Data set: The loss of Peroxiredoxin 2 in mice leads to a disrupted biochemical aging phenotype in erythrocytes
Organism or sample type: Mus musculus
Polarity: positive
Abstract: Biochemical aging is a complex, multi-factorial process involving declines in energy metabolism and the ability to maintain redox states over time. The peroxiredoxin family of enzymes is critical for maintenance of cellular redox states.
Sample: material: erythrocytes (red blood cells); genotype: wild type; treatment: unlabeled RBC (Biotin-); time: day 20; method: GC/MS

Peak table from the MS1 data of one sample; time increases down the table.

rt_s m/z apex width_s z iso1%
895 118.6 6.5e4 1 - -
895 72.4 2.0e5 3 - -
895 134.1 9.9e4 3 - -
895 251.1 8.2e4 1 - -
896 203.4 6.5e4 1 - -
896 132.2 1.1e5 3 - -
896 204.3 9.1e4 2 - -
897 205.3 1.4e5 3 - -
897 121.1 7.7e4 1 - -
897 190.1 6.6e4 1 - -
897 354.7 8.2e4 3 - -
897 355.9 6.7e4 1 - -
897 134.1 6.5e4 4 - -
898 326.9 1.6e5 2 - -
898 340.5 1.3e5 1 - -
898 326.0 9.3e4 4 - -
898 265.2 9.3e4 4 - -
898 69.2 6.8e4 1 - -
898 219.1 6.6e4 2 - -
898 203.4 7.1e4 2 - -
898 210.1 7.1e4 5 - -
898 117.1 1.2e5 1 - -
899 146.6 2.5e5 1 - -
899 222.1 6.6e4 3 - -
899 205.6 1.9e5 2 - -
899 95.1 8.5e4 7 - -
899 115.1 6.5e4 4 - -
899 356.1 7.4e4 1 - -
899 103.0 6.9e4 4 - -
900 129.1 1.9e5 1 - -
900 119.1 1.1e5 1 - -
900 146.0 8.2e4 1 - -
900 134.6 6.7e4 3 - -
900 343.4 1.5e5 2 1 29
900 71.1 9.2e4 3 - -
900 382.6 8.6e4 1 - -
900 145.1 6.5e4 1 - -
900 367.4 6.4e4 1 - -
900 97.0 1.0e5 2 - -
900 81.1 6.9e4 1 - -
900 195.1 6.8e4 3 - -
900 340.5 1.3e5 2 - -
900 77.0 7.7e4 3 - -
900 326.3 6.9e4 1 - -
901 55.1 8.8e4 4 - -
901 253.0 7.8e4 4 - -
901 269.1 7.5e4 1 - -
901 431.1 7.0e4 2 1 40
901 280.6 2.0e5 1 - -
901 190.6 1.0e5 1 - -
902 340.2 1.1e5 1 - -
902 220.7 9.2e4 1 - -
902 253.4 6.9e4 1 - -
902 146.3 8.2e4 4 - -
902 266.0 7.3e4 2 - -
902 131.1 1.1e5 2 - -
902 251.0 8.1e4 3 - -
902 132.0 7.8e4 2 - -
903 267.1 1.9e5 8 - -
903 204.1 6.9e4 2 - -
903 328.1 7.5e4 1 - -
904 326.0 1.2e5 2 - -
904 145.7 7.4e4 2 - -
904 93.1 7.1e4 1 - -
904 324.7 1.1e5 1 - -
904 340.2 9.6e4 2 - -
904 357.1 8.6e4 2 - -
904 131.4 7.3e4 2 - -
904 280.4 1.2e5 1 - -
904 71.0 8.3e4 3 - -
905 430.2 9.9e4 2 - -
905 177.0 1.4e5 1 - -
905 128.6 6.8e4 2 - -
905 249.1 1.1e5 3 - -
906 415.1 1.3e5 3 - -
906 342.1 2.0e5 3 - -
906 284.1 7.8e4 1 - -
907 95.5 1.5e5 1 - -
907 176.3 8.0e4 2 - -
907 339.1 6.9e4 2 - -
907 146.0 7.8e4 2 - -
907 401.1 6.9e4 2 - -
907 204.9 9.0e4 4 - -
907 279.6 8.9e4 7 - -
908 117.1 9.1e4 2 - -
908 431.3 7.4e4 2 - -
908 251.2 6.5e4 2 - -
908 72.3 2.0e5 1 - -
908 402.2 7.9e4 1 1 36
908 279.0 7.4e4 1 - -
908 221.9 7.1e4 3 - -
908 205.3 1.8e5 3 - -
908 134.0 8.3e4 2 - -
908 118.3 6.5e4 1 - -
909 132.0 6.7e4 2 - -
909 266.1 6.6e4 2 - -
909 415.3 7.0e4 3 - -
909 357.5 6.8e4 2 - -
909 280.3 1.5e5 2 - -
909 210.2 6.2e4 2 - -
910 265.1 1.5e5 3 - -
910 194.0 8.9e4 4 - -
910 146.4 1.5e5 3 - -
910 132.4 1.2e5 2 - -
910 149.3 9.1e4 2 - -
910 343.8 7.1e4 2 - -
910 203.5 6.2e4 1 - -
910 415.1 1.2e5 5 - -
910 115.1 7.8e4 1 - -
911 95.8 2.2e5 2 - -
911 205.9 1.9e5 2 - -
911 129.2 9.8e4 2 - -
911 131.1 9.0e4 3 - -
911 344.1 8.2e4 4 - -
911 145.7 7.7e4 1 - -
911 189.2 7.3e4 2 - -
911 204.2 6.8e4 2 - -
911 284.2 7.7e4 2 - -
911 326.2 6.8e4 2 - -
911 220.5 7.0e4 2 - -
912 67.2 6.3e4 2 - -
912 416.2 7.3e4 1 - -
912 253.1 7.0e4 3 - -
912 77.0 1.1e5 2 - -
912 145.2 8.6e4 3 - -
912 325.2 9.9e4 2 - -
912 269.0 6.8e4 4 - -
912 339.2 6.2e4 4 - -
913 135.1 1.3e5 2 - -
913 177.0 1.1e5 2 - -
913 249.1 8.4e4 8 - -
913 279.7 7.4e4 8 - -
913 115.1 6.2e4 1 - -
913 72.3 1.7e5 4 - -
913 131.5 7.5e4 3 - -
913 268.2 6.6e4 2 - -
913 399.2 6.4e4 2 - -
914 326.1 6.9e4 4 - -
914 210.1 6.6e4 3 - -
914 118.5 6.2e4 2 - -
914 128.8 9.0e4 3 - -
915 431.2 1.0e5 1 - -
915 161.0 7.3e4 2 - -
915 57.1 6.9e4 1 - -
915 134.1 6.3e4 2 - -
915 266.1 9.6e4 2 - -
915 195.0 6.3e4 2 - -
916 324.5 7.8e4 1 - -
916 197.2 7.7e4 6 - -
916 95.0 7.3e4 3 - -
916 146.2 9.6e4 2 - -
916 210.2 6.8e4 3 1 20
916 97.1 6.6e4 2 - -
916 429.8 6.4e4 1 - -
916 165.2 6.3e4 2 - -
916 192.2 1.2e5 3 - -
916 194.1 7.9e4 2 - -
916 134.7 6.5e4 2 - -
917 325.5 7.6e4 2 - -
917 269.1 6.2e4 2 - -
917 221.4 8.6e4 2 - -
917 189.1 6.6e4 2 - -
917 103.0 6.3e4 3 - -
918 190.6 1.1e5 2 - -
918 279.4 6.7e4 1 - -
918 401.1 7.7e4 1 - -
918 71.7 6.7e4 1 - -
919 280.5 8.0e4 2 - -
919 115.0 6.7e4 2 - -
919 295.1 6.6e4 2 - -
919 340.2 1.2e5 3 - -
919 326.1 1.1e5 3 - -
919 119.1 1.1e5 2 - -
919 430.2 8.5e4 6 - -
920 204.6 7.1e4 3 - -
920 266.7 9.3e4 2 - -
920 251.1 8.0e4 4 - -
920 102.8 6.9e4 1 - -
920 210.1 6.2e4 3 - -
920 95.6 1.3e5 1 - -
920 71.9 7.0e4 2 - -
921 222.1 7.5e4 3 - -
921 75.1 2.6e5 13 1 10
921 192.1 1.4e5 3 - -
921 266.0 9.3e4 3 - -
921 121.4 6.7e4 1 - -
921 205.1 1.3e5 11 - -
921 117.1 6.8e4 1 - -
921 324.0 6.2e4 1 - -
922 401.1 6.3e4 2 - -
922 190.6 8.6e4 2 - -
922 145.8 7.0e4 4 - -
922 134.2 6.7e4 2 - -
922 326.2 8.0e4 3 - -
922 133.8 6.6e4 2 - -
922 279.6 8.4e4 2 - -
922 132.2 7.0e4 6 - -
922 268.1 6.4e4 2 - -
922 313.2 6.2e4 2 - -
923 145.3 7.3e4 1 - -
